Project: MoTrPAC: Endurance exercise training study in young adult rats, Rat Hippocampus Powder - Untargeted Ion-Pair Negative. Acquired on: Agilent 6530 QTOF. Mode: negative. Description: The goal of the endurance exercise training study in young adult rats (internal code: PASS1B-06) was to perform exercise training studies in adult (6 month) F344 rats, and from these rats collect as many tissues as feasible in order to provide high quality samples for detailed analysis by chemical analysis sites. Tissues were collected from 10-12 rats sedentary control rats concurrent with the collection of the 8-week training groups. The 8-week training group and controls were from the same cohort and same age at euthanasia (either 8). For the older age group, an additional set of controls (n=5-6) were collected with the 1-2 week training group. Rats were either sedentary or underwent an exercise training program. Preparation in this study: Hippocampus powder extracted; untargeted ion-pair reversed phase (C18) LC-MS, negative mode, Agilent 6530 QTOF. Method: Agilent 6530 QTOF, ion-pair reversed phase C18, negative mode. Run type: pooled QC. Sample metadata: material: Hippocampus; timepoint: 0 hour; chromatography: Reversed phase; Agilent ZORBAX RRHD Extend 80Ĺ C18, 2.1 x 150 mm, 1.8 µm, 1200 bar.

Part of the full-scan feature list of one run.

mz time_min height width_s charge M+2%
362.238 15.05 1.8e3 5 - -
1006.210 15.05 1.8e3 5 - -
764.224 15.05 1.2e3 8 - -
967.514 15.05 9.4e2 6 - -
673.294 15.05 7.8e2 5 - -
424.178 15.07 3.5e3 6 - -
836.253 15.07 2.9e3 6 1 -
730.621 15.07 2.7e3 7 1 -
751.276 15.07 2.4e3 6 1 -
858.533 15.07 1.8e3 5 1 -
543.307 15.07 1.5e3 6 - -
764.089 15.07 1.5e3 4 - -
337.206 15.07 1.4e3 5 - -
1184.701 15.07 1.4e3 7 1 -
1091.186 15.07 1.4e3 5 - -
297.153 15.07 8.2e2 5 - -
1019.018 15.07 8.1e2 5 - -
648.345 15.07 7.3e2 8 - -
316.921 15.07 7.0e2 7 - -
682.284 15.09 3.6e3 4 1 -
494.297 15.09 2.8e3 46 1 -
568.254 15.09 2.6e3 4 1 -
124.984 15.09 2.1e3 7 - -
594.133 15.09 2.0e3 5 - -
311.168 15.09 1.8e3 7 - -
679.110 15.09 1.7e3 6 - -
767.260 15.09 1.7e3 3 - -
496.267 15.09 1.5e3 6 - -
565.275 15.09 1.4e3 3 - -
1176.162 15.09 1.3e3 5 - -
977.496 15.09 9.9e2 7 - -
934.042 15.09 9.1e2 6 - -
527.297 15.09 9.0e2 7 - -
656.831 15.09 8.5e2 6 2 -
995.513 15.09 8.5e2 7 - -
882.616 15.09 8.0e2 7 - -
1188.978 15.09 7.5e2 5 - -
762.418 15.09 7.4e2 6 - -
681.300 15.10 1.8e3 6 - -
585.209 15.12 6.9e2 9 - -
526.253 15.14 2.7e3 3 - -
606.279 15.14 2.5e3 6 - -
496.275 15.14 2.3e3 4 1 -
452.243 15.14 2.1e3 4 - -
631.286 15.14 1.9e3 4 - -
603.303 15.14 1.6e3 3 - -
983.135 15.14 1.5e3 4 - -
727.535 15.14 1.3e3 4 1 -
690.247 15.14 1.3e3 4 - -
822.548 15.14 1.1e3 4 - -
729.335 15.14 1.1e3 4 - -
694.336 15.14 1.1e3 4 - -
628.315 15.14 1.1e3 4 - -
316.896 15.14 1.0e3 4 - -
884.108 15.14 6.9e2 4 - -
607.214 15.15 3.0e3 4 - -
834.467 15.15 2.9e3 4 1 -
983.918 15.15 2.9e3 4 1 -
1137.541 15.15 2.7e3 4 1 -
573.380 15.15 2.5e3 5 - -
919.438 15.15 1.7e3 4 - -
326.167 15.15 1.7e3 4 - -
724.246 15.15 1.6e3 4 - -
721.276 15.15 1.5e3 4 - -
1017.534 15.15 1.4e3 4 1 -
799.137 15.15 1.2e3 4 - -
764.029 15.15 1.2e3 4 - -
806.435 15.15 9.3e2 4 - -
595.338 15.15 7.8e2 4 - -
571.809 15.15 6.8e2 4 - -
528.433 15.15 6.7e2 4 - -
1067.103 15.17 3.2e3 4 1 -
591.246 15.17 2.9e3 4 - -
809.538 15.17 2.7e3 4 - -
1152.074 15.17 2.6e3 4 1 -
424.145 15.17 2.1e3 4 - -
573.261 15.17 1.9e3 4 - -
570.287 15.17 1.5e3 4 - -
731.565 15.17 1.2e3 4 - -
657.226 15.17 9.9e2 4 - -
820.454 15.17 8.4e2 9 - -
1004.411 15.17 7.5e2 4 - -
629.322 15.20 1.1e3 11 - -
596.340 15.20 6.7e2 9 - -
570.328 15.22 2.0e3 4 1 -
1081.714 15.22 1.8e3 5 - -
425.258 15.22 1.7e3 3 - -
911.763 15.22 1.1e3 7 - -
963.519 15.22 9.0e2 20 1 -
648.349 15.22 7.4e2 10 - -
857.341 15.22 7.0e2 5 - -
563.271 15.24 3.6e3 5 - -
924.370 15.24 3.5e3 8 - -
923.246 15.24 3.4e3 5 1 -
527.336 15.24 3.2e3 6 - -
526.296 15.24 2.8e3 5 1 -
496.312 15.24 2.0e3 11 1 -
568.328 15.24 2.0e3 6 - -
1093.198 15.24 1.9e3 5 1 -
733.227 15.24 1.8e3 5 - -
